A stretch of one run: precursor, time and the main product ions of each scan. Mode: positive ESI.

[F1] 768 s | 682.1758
117.0901 ; intensité 13
233.1709 ; intensité 11
337.1035 ; intensité 47
338.1048 ; intensité 14
365.1346 ; intensité 100
366.1372 ; intensité 36
607.3912 ; intensité 17
621.4166 ; intensité 11
663.4509 ; intensité 29
664.4521 ; intensité 22

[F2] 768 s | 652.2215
255.2329 ; intensité 6
256.2322 ; intensité 6
337.1033 ; intensité 100
338.1078 ; intensité 19

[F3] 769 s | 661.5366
119.0833 ; intensité 18
308.2656 ; intensité 12
311.2973 ; intensité 27
377.2362 ; intensité 16
439.1985 ; intensité 15
447.2897 ; intensité 13
495.2684 ; intensité 58
551.3221 ; intensité 12
659.5294 ; intensité 14
661.5353 ; intensité 100

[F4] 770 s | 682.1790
117.0903 ; intensité 17
175.1321 ; intensité 19
233.1764 ; intensité 18
337.1031 ; intensité 43
365.1334 ; intensité 100
366.1359 ; intensité 23
505.3322 ; intensité 12
607.3875 ; intensité 13
663.4523 ; intensité 33
664.4572 ; intensité 13

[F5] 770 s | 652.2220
255.2309 ; intensité 7
337.1022 ; intensité 100
338.1073 ; intensité 20

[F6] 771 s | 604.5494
133.0833 ; intensité 5
219.0553 ; intensité 5
233.0753 ; intensité 7
255.2302 ; intensité 100
256.2364 ; intensité 20
283.2603 ; intensité 14
284.2692 ; intensité 5
365.1329 ; intensité 8

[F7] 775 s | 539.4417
105.0686 ; intensité 6
158.9642 ; intensité 9
164.9182 ; intensité 6
227.1396 ; intensité 100
228.1414 ; intensité 14
269.3001 ; intensité 4
282.2746 ; intensité 6
539.4416 ; intensité 28

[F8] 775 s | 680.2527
233.1753 ; intensité 7
337.1036 ; intensité 52
338.1059 ; intensité 14
365.1345 ; intensité 100
366.1396 ; intensité 23
389.2534 ; intensité 7
447.2949 ; intensité 6
505.3330 ; intensité 10
551.3246 ; intensité 9
621.4171 ; intensité 6

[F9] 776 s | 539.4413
121.1087 ; intensité 5
123.1166 ; intensité 6
135.1152 ; intensité 4
227.1392 ; intensité 100
227.1828 ; intensité 5
228.1456 ; intensité 14
539.4432 ; intensité 89

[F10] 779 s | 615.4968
133.1076 ; intensité 12
145.1050 ; intensité 14
275.1554 ; intensité 18
301.1768 ; intensité 12
303.1955 ; intensité 18
304.1918 ; intensité 13
311.2924 ; intensité 37
329.2422 ; intensité 100
330.2492 ; intensité 20
613.5092 ; intensité 29

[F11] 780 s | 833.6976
99.0760 ; intensité 9
117.0899 ; intensité 15
175.1308 ; intensité 10
547.4127 ; intensité 9
549.4208 ; intensité 32
550.4304 ; intensité 16
831.5635 ; intensité 11
831.6168 ; intensité 10
831.6758 ; intensité 25
833.6949 ; intensité 100

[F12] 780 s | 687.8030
175.1307 ; intensité 72
380.2462 ; intensité 75
389.2506 ; intensité 78
409.2665 ; intensité 74
438.2861 ; intensité 100
447.2879 ; intensité 82
467.3046 ; intensité 90
563.3790 ; intensité 79
679.4519 ; intensité 95
687.8049 ; intensité 75

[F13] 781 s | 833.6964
175.1269 ; intensité 16
415.7351 ; intensité 27
547.4170 ; intensité 15
549.4284 ; intensité 48
550.4250 ; intensité 11
766.6219 ; intensité 15
830.6265 ; intensité 15
831.6121 ; intensité 20
831.6946 ; intensité 20
833.6989 ; intensité 100

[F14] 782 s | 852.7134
133.1049 ; intensité 6
199.1446 ; intensité 7
283.2602 ; intensité 100
284.2649 ; intensité 17
337.0963 ; intensité 12
367.3642 ; intensité 7
565.4161 ; intensité 18
849.7123 ; intensité 8
850.6912 ; intensité 17
852.7156 ; intensité 26

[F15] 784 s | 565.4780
100.0473 ; intensité 4
149.1146 ; intensité 3
226.9461 ; intensité 11
262.2480 ; intensité 11
263.2531 ; intensité 4
280.2606 ; intensité 5
309.2169 ; intensité 3
337.1123 ; intensité 3
563.4827 ; intensité 3
565.4767 ; intensité 100

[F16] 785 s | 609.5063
154.1354 ; intensité 4
226.9515 ; intensité 7
247.0506 ; intensité 4
307.2618 ; intensité 8
327.2321 ; intensité 4
337.0998 ; intensité 8
365.1283 ; intensité 5
366.1365 ; intensité 4
607.4666 ; intensité 10
609.5049 ; intensité 100

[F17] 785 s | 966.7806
133.0884 ; intensité 10
226.9506 ; intensité 17
277.2149 ; intensité 10
309.2802 ; intensité 100
310.2839 ; intensité 18
311.2887 ; intensité 16
335.2936 ; intensité 8
838.6582 ; intensité 9
963.7117 ; intensité 10
966.7944 ; intensité 26

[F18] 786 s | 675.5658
337.1038 ; intensité 40
338.1032 ; intensité 5
361.2335 ; intensité 10
365.1349 ; intensité 100
366.1319 ; intensité 7
389.2533 ; intensité 5
563.3797 ; intensité 5
673.5365 ; intensité 8
675.5673 ; intensité 4

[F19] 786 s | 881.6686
107.0834 ; intensité 15
159.1161 ; intensité 12
309.2747 ; intensité 100
337.1014 ; intensité 18
365.1352 ; intensité 40
613.4269 ; intensité 13
877.7230 ; intensité 15
878.7186 ; intensité 20
879.6945 ; intensité 28
881.6622 ; intensité 31

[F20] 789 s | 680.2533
337.1030 ; intensité 54
338.1092 ; intensité 9
365.1339 ; intensité 100
366.1385 ; intensité 24
367.1405 ; intensité 4

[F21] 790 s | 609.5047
86.0953 ; intensité 6
255.2294 ; intensité 10
257.2333 ; intensité 7
293.1537 ; intensité 10
296.1337 ; intensité 9
307.2845 ; intensité 6
337.1041 ; intensité 12
429.2825 ; intensité 7
444.9988 ; intensité 8
609.5025 ; intensité 100

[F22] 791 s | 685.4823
117.0897 ; intensité 70
157.1203 ; intensité 34
175.1335 ; intensité 39
233.1734 ; intensité 55
389.2538 ; intensité 44
447.2922 ; intensité 78
505.3353 ; intensité 63
563.3729 ; intensité 100
621.4178 ; intensité 63
679.4608 ; intensité 58

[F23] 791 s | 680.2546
337.1042 ; intensité 42
338.1094 ; intensité 9
365.1348 ; intensité 100
366.1389 ; intensité 24
447.2948 ; intensité 4

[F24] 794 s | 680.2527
337.1024 ; intensité 51
338.1071 ; intensité 4
365.1347 ; intensité 100
366.1396 ; intensité 15
367.1373 ; intensité 4

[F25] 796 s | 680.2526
337.1045 ; intensité 38
338.1082 ; intensité 9
365.1346 ; intensité 100
366.1378 ; intensité 16

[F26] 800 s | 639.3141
107.0561 ; intensité 8
288.9176 ; intensité 25
295.1598 ; intensité 8
325.1986 ; intensité 100
326.2069 ; intensité 19
337.1052 ; intensité 59
338.1060 ; intensité 19
379.1147 ; intensité 8
381.3441 ; intensité 10
495.4448 ; intensité 9

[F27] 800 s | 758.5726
111.1145 ; intensité 8
184.0723 ; intensité 100
288.8353 ; intensité 11
290.8588 ; intensité 9
291.1888 ; intensité 12
401.7766 ; intensité 8
405.0975 ; intensité 11
490.3046 ; intensité 9
577.5255 ; intensité 12
712.4950 ; intensité 9

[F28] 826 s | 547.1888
149.9822 ; intensité 7
199.0036 ; intensité 6
233.0762 ; intensité 22
337.0189 ; intensité 7
337.1018 ; intensité 100
338.1145 ; intensité 20
449.8291 ; intensité 6
463.8653 ; intensité 7
527.4929 ; intensité 7
535.9928 ; intensité 6

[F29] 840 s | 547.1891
105.0330 ; intensité 10
149.0630 ; intensité 8
202.9644 ; intensité 8
233.0834 ; intensité 9
337.1056 ; intensité 100
385.1986 ; intensité 9
392.7646 ; intensité 9
421.8650 ; intensité 12
435.7953 ; intensité 8
450.1220 ; intensité 8

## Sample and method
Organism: Homo sapiens
Acquired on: maXis
Study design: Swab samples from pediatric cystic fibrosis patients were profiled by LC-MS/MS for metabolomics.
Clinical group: pediatric cystic fibrosis
Method: maXis LC-MS/MS
Study: Pediatric CF samples
Tags: Cystic fibrosis, pediatric
